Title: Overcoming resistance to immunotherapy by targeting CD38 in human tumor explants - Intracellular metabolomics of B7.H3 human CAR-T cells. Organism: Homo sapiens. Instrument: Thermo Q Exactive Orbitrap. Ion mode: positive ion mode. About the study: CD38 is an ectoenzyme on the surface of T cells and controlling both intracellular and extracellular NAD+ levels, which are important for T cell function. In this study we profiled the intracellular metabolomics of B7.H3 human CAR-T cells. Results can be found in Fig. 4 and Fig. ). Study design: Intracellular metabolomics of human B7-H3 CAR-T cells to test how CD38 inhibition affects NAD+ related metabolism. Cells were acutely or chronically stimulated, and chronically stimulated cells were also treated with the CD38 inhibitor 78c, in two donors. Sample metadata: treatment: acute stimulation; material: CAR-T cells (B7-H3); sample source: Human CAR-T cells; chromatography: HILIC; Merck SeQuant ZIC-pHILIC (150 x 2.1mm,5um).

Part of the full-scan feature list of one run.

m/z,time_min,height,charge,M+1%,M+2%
274.056,11.15,1.7e6,1,11,-
231.061,11.15,1.1e6,1,10,-
314.109,11.15,8.7e5,1,9,-
422.037,11.15,6.0e5,-,-,-
337.088,11.15,4.4e5,-,-,-
766.856,11.15,3.9e5,-,-,-
766.701,11.15,3.3e5,-,-,-
405.010,11.17,1.2e6,1,12,-
584.090,11.17,7.2e5,1,14,-
482.998,11.17,5.6e5,1,18,-
589.046,11.17,3.3e5,-,-,-
130.098,11.19,4.0e5,-,-,-
206.114,11.21,1.3e6,1,8,-
231.011,11.21,7.8e5,-,-,-
712.153,11.21,3.9e5,-,-,-
212.104,11.21,3.7e5,-,-,-
252.993,11.23,1.8e6,1,8,-
210.061,11.23,1.8e6,1,6,-
365.083,11.23,1.4e6,1,10,-
181.009,11.23,1.2e6,-,-,-
481.125,11.23,9.3e5,1,23,-
366.097,11.23,7.9e5,-,-,-
291.083,11.23,6.9e5,-,-,-
369.101,11.23,6.5e5,-,-,-
362.070,11.23,5.3e5,-,-,-
321.093,11.23,5.0e5,-,-,-
268.967,11.23,2.9e5,-,-,-
175.144,11.25,6.2e5,-,-,-
242.284,11.27,9.8e5,1,18,-
112.087,11.27,9.8e5,-,-,-
291.130,11.27,4.9e5,-,-,-
317.062,11.29,5.7e5,-,-,-
207.062,11.35,7.5e5,-,-,-
335.073,11.35,5.7e5,-,-,-
292.114,11.35,5.2e5,-,-,-
233.125,11.35,4.6e5,-,-,-
258.061,11.40,1.2e6,1,10,-
204.154,11.40,3.8e5,-,-,-
431.103,11.42,6.8e5,1,12,-
427.096,11.42,5.8e5,1,16,-
276.119,11.42,5.3e5,-,-,-
305.098,11.42,2.9e5,-,-,-
247.056,11.46,6.9e5,-,-,-
236.124,11.48,2.2e6,-,-,-
434.107,11.48,7.7e5,-,-,-
242.642,11.52,1.6e6,2,24,-
277.103,11.52,7.0e5,1,14,-
621.445,11.56,2.2e6,-,-,-
828.091,11.56,2.0e6,-,-,-
710.508,11.56,1.1e6,-,-,-
408.108,11.56,4.7e5,-,-,-
356.967,11.56,3.1e5,-,-,-
274.975,11.56,3.0e5,-,-,-
709.649,11.58,1.4e6,-,-,-
621.696,11.58,1.0e6,-,-,-
621.069,11.58,6.1e5,1,27,-
828.759,11.58,5.2e5,-,-,-
266.161,11.58,4.5e5,-,-,-
273.072,11.58,3.6e5,-,-,-
828.258,11.60,1.8e6,-,-,-
313.065,11.60,8.8e5,1,10,-
291.083,11.60,6.1e5,1,12,-
411.112,11.60,4.4e5,-,-,-
621.320,11.62,2.6e6,-,-,-
710.365,11.62,2.2e6,-,-,-
828.592,11.62,9.4e5,-,-,-
621.821,11.62,8.1e5,-,-,-
290.146,11.62,6.2e5,-,-,-
337.136,11.62,4.0e5,-,-,-
304.162,11.64,4.5e5,-,-,-
827.924,11.66,1.5e6,-,-,-
346.088,11.66,6.8e5,-,-,-
145.061,11.68,2.5e6,1,5,-
827.757,11.70,6.2e5,-,-,-
828.425,11.72,1.4e6,-,-,-
128.954,11.73,4.9e5,-,-,-
311.113,11.73,3.7e5,-,-,-
293.102,11.75,1.8e6,1,8,-
621.194,11.75,1.5e6,-,-,-
621.570,11.75,1.5e6,-,-,-
229.046,11.75,9.0e5,-,-,-
251.028,11.75,5.9e5,-,-,-
710.652,11.75,5.6e5,-,-,-
309.166,11.83,9.9e5,-,-,-
386.081,11.83,5.1e5,-,-,-
364.099,11.85,2.0e6,1,13,-
298.188,11.85,3.1e5,-,-,-
218.114,11.85,3.1e5,-,-,-
369.055,11.87,1.3e6,1,13,-
186.040,11.89,3.0e5,-,-,-
257.077,11.93,4.9e5,-,-,-
195.077,11.93,4.7e5,1,18,-
712.507,11.93,3.6e5,-,-,-
619.168,11.95,2.6e6,1,23,9
613.160,11.95,1.0e6,1,27,9
616.164,11.95,6.0e5,1,30,26
712.221,11.95,4.7e5,-,-,-
712.078,11.95,4.2e5,-,-,-
267.119,11.95,3.4e5,-,-,-
308.585,11.95,3.3e5,1,32,-
123.041,11.97,1.6e6,1,11,14
310.087,11.97,1.5e6,2,19,-
195.025,11.97,6.7e5,-,-,-
265.067,11.97,6.5e5,-,-,-
172.024,11.97,5.7e5,-,-,-
712.364,11.97,4.8e5,-,-,-
265.103,11.97,4.4e5,-,-,-
240.142,11.97,3.0e5,-,-,-
164.067,11.99,7.3e5,-,-,-
153.994,11.99,3.7e5,-,-,-
247.056,12.01,3.2e5,-,-,-
484.977,12.03,8.5e5,1,11,-
502.004,12.03,6.3e5,-,-,-
319.078,12.03,3.7e5,-,-,-
134.967,12.05,3.5e5,-,-,-
830.757,12.05,2.9e5,2,54,-
263.088,12.07,3.3e5,-,-,-
164.103,12.09,1.2e6,-,-,-
156.949,12.09,4.9e5,-,-,-
188.116,12.09,3.6e5,2,22,-
444.032,12.11,5.2e5,-,-,-
249.072,12.11,3.8e5,-,-,-
173.092,12.11,3.1e5,-,-,-
189.160,12.18,2.5e6,1,9,-
201.040,12.18,5.1e5,-,-,-
142.939,12.20,5.2e5,-,-,-
164.921,12.20,4.9e5,-,-,-
317.048,12.20,4.0e5,-,-,-
284.197,12.24,4.0e5,-,-,-
322.993,12.26,3.6e5,-,-,-
215.017,12.28,6.3e5,-,-,-
483.993,12.30,5.2e5,-,-,-
235.093,12.32,1.9e6,1,8,-
200.103,12.36,3.0e5,-,-,-
115.087,12.54,1.8e6,1,6,-
389.033,12.54,4.9e5,-,-,-
319.078,12.56,4.4e5,1,12,-
212.103,12.66,5.2e5,-,-,-
128.107,12.72,4.5e5,-,-,-
218.114,12.74,3.0e5,-,-,-
144.102,12.80,1.4e6,1,8,-
255.098,12.84,3.5e5,-,-,-
309.080,12.97,1.6e6,1,9,-
524.000,12.99,7.4e5,1,13,-
242.285,13.05,7.0e5,-,-,-
203.103,13.23,1.9e6,1,8,-
659.749,13.23,2.9e5,-,-,-
261.121,13.29,4.8e5,-,-,-
247.140,13.29,3.3e5,-,-,-
857.171,13.29,2.9e5,-,-,-
714.977,13.31,7.3e5,-,-,-
388.175,13.31,3.0e5,-,-,-
147.077,13.37,1.2e6,1,7,-
714.728,13.39,1.5e6,-,-,-
779.429,13.39,7.1e5,-,-,-
187.144,13.39,3.4e5,-,-,-
714.561,13.41,1.2e6,-,-,-
104.071,13.45,2.4e6,-,-,-
714.811,13.45,1.2e6,-,-,-
101.075,13.47,7.6e5,-,-,-
779.611,13.49,8.4e5,-,-,-
179.049,13.49,4.9e5,-,-,-
659.749,13.49,3.5e5,-,-,-
262.140,13.53,1.4e6,-,-,-
88.087,13.53,6.7e5,-,-,-
118.050,13.53,3.7e5,-,-,-
84.045,13.55,1.0e6,-,-,-
90.055,13.55,1.0e6,-,-,-
102.068,13.55,6.4e5,-,-,-
779.884,13.55,4.4e5,-,-,-
129.102,13.55,3.1e5,-,-,-
218.187,13.57,2.4e6,-,-,-
714.894,13.57,1.1e6,-,-,-
89.071,13.57,6.7e5,-,-,-
714.393,13.57,4.9e5,-,-,-
715.062,13.57,4.2e5,-,-,-
73.076,13.57,3.6e5,-,-,-
779.338,13.57,3.4e5,-,-,-
714.644,13.59,1.3e6,-,-,-
779.520,13.59,7.4e5,-,-,-
779.702,13.59,6.8e5,-,-,-
136.100,13.59,6.3e5,-,-,-
154.124,13.61,1.3e6,-,-,-
88.076,13.61,1.1e6,-,-,-
199.091,13.61,4.2e5,-,-,-
154.130,13.61,3.2e5,-,-,-
84.081,13.62,4.1e5,-,-,-
90.095,13.64,6.1e5,-,-,-
857.472,13.64,2.9e5,-,-,-
714.477,13.66,8.0e5,-,-,-
659.826,13.66,4.6e5,-,-,-
857.572,13.68,3.2e5,-,-,-
248.124,13.70,1.1e6,1,11,-
344.059,13.72,8.3e5,1,14,-
135.088,13.72,4.8e5,-,-,-
128.071,13.72,3.5e5,-,-,-
322.077,13.74,7.9e5,1,13,-
101.075,13.74,3.6e5,-,-,-
235.093,13.82,7.1e5,-,-,-
205.119,13.82,4.1e5,-,-,-
